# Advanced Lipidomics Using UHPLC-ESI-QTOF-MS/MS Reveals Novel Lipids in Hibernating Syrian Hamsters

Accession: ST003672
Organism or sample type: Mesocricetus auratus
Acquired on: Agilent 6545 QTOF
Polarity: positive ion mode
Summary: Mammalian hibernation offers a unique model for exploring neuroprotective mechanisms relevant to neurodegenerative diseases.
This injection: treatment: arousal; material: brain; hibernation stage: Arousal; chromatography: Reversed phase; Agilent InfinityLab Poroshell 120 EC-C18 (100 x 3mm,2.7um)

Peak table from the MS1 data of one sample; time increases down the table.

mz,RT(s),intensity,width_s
221.117,886,7.2e2,55
355.033,886,6.3e2,30
528.410,886,5.6e2,14
934.891,887,1.2e3,9
450.341,887,8.9e2,336
383.330,887,5.8e2,16
227.001,888,9.3e2,8
1009.876,889,7.6e2,26
481.024,889,5.8e2,12
270.315,889,5.7e2,25
112.112,890,3.9e3,375
295.011,890,2.7e3,349
138.092,890,7.6e2,76
703.538,890,6.4e2,112
101.060,890,6.2e2,8
148.097,890,5.8e2,13
154.141,891,8.3e2,289
122.097,891,7.9e2,83
144.102,891,6.6e2,30
200.165,891,5.6e2,8
305.303,892,3.2e3,431
905.828,892,2.2e3,18
843.741,892,1.6e3,17
859.715,892,1.4e3,18
496.984,892,6.6e2,112
343.131,892,5.9e2,9
181.170,892,5.8e2,21
838.784,893,3.2e3,18
864.800,893,8.8e2,21
240.154,893,6.3e2,52
850.869,893,6.0e2,7
931.844,894,1.4e3,19
199.187,894,8.7e2,118
776.571,894,7.8e2,27
550.987,894,6.3e2,27
320.294,894,6.2e2,49
123.092,894,5.7e2,11
528.434,895,6.0e2,15
466.368,895,6.0e2,22
103.955,895,5.8e2,18
